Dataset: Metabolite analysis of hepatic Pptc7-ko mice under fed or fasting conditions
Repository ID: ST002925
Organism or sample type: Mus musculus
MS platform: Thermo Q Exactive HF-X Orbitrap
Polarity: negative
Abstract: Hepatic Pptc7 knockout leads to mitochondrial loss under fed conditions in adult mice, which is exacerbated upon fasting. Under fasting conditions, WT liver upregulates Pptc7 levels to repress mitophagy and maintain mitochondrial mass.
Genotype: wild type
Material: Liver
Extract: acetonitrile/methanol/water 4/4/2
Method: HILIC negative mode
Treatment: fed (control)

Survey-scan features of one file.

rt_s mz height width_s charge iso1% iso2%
442 124.990 8.5e7 6 1 2 5
443 840.576 1.6e7 3 1 50 28
443 235.973 9.3e6 22 1 6 2
445 844.607 4.9e6 4 1 45 17
446 816.577 2.7e7 3 1 46 -
446 144.066 6.7e6 8 1 7 -
449 217.003 2.1e7 29 1 7 -
449 253.031 8.2e6 6 1 6 2
449 254.015 2.3e7 10 1 7 2
452 201.025 1.2e7 28 - - -
452 141.016 1.5e8 37 1 4 -
452 146.965 8.0e7 34 - - -
460 103.039 4.5e7 7 1 4 1
460 185.042 4.9e6 7 - - -
464 181.050 6.4e6 3 1 10 -
464 263.041 4.7e6 13 - - -
464 174.001 1.6e7 13 - - -
465 247.013 4.6e6 11 1 11 -
466 87.008 6.0e6 3 - - -
468 89.023 2.7e9 4 1 4 1
468 201.037 8.2e7 6 1 7 2
468 179.055 1.2e7 5 1 7 -
468 87.008 8.2e6 4 - - -
468 221.012 1.6e8 5 1 5 3
468 187.041 2.9e7 4 1 6 -
468 186.045 6.2e6 4 - - -
468 293.033 5.4e6 4 1 11 -
469 307.035 5.2e6 5 1 11 -
469 89.038 1.7e7 6 1 4 -
470 171.027 3.0e7 10 1 6 -
470 89.079 5.5e6 4 - - -
473 156.990 5.8e6 10 - - -
474 157.036 2.1e7 5 1 5 -
475 554.346 1.4e7 4 1 30 6
476 141.016 1.2e8 10 1 5 -
476 217.003 1.5e7 10 - - -
477 190.859 9.7e6 2 - - -
477 192.856 5.7e6 2 - - -
478 255.822 1.1e7 2 - - -
478 257.819 9.6e6 2 - - -
478 209.949 3.1e8 3 1 12 14
478 197.807 1.1e7 3 1 3 46
478 195.810 8.5e6 3 - - -
478 227.999 5.0e6 4 - - -
479 182.929 1.2e8 3 1 13 47
479 155.910 2.7e7 3 - - -
479 157.907 2.2e7 3 - - -
479 186.924 5.4e6 3 - - -
479 159.905 5.1e6 3 - - -
479 160.841 1.5e7 5 - - -
479 162.838 1.3e7 5 - - -
479 215.032 5.3e6 5 1 8 34
481 94.924 1.1e7 7 - - -
482 92.927 1.7e7 6 - - -
483 128.034 2.1e7 4 1 5 -
483 156.911 5.4e6 7 - - -
484 208.934 2.5e7 5 - - -
484 210.931 1.0e7 5 - - -
484 142.050 4.5e6 5 1 6 -
484 134.864 1.5e7 7 - - -
485 182.929 5.3e7 2 1 12 47
485 132.867 1.7e7 8 - - -
485 116.971 6.8e6 10 1 3 -
485 130.956 5.4e6 8 - - -
485 136.862 4.9e6 8 - - -
485 226.996 1.2e8 3 1 6 34
485 209.948 7.0e7 3 1 12 14
485 142.998 4.7e7 7 1 5 1
485 218.103 3.3e7 3 1 9 1
485 134.894 3.1e7 3 - - -
485 208.985 2.7e7 7 - - -
485 163.839 1.4e7 3 - - -
485 165.836 1.3e7 3 - - -
485 173.008 1.2e7 7 1 6 -
485 197.807 1.1e7 3 1 4 48
485 136.891 1.0e7 3 - - -
485 82.953 1.0e7 3 - - -
485 99.008 9.8e6 3 1 6 -
485 210.982 8.9e6 5 - - -
485 195.810 8.5e6 3 - - -
485 112.987 7.6e6 3 1 5 -
485 111.008 7.0e6 3 1 7 -
485 129.018 6.8e6 3 1 6 -
485 226.012 4.9e6 5 - - -
485 71.013 4.9e6 3 - - -
486 582.378 1.1e7 3 1 30 5
488 578.346 9.1e6 3 1 32 -
489 554.347 5.8e7 3 1 28 5
489 480.309 1.6e7 3 1 25 4
489 254.015 3.0e7 31 1 7 2
490 236.004 1.7e7 55 1 6 2
492 164.071 4.0e7 6 1 10 -
492 189.040 1.1e7 4 1 7 1
503 130.086 1.6e8 6 1 6 -
503 212.090 8.8e6 5 1 9 1
512 203.082 2.2e7 5 1 10 -
515 212.090 4.8e6 7 1 9 -
520 223.020 5.1e6 63 - - -
521 146.965 8.2e7 56 1 0 -
525 156.990 7.0e6 69 - - -
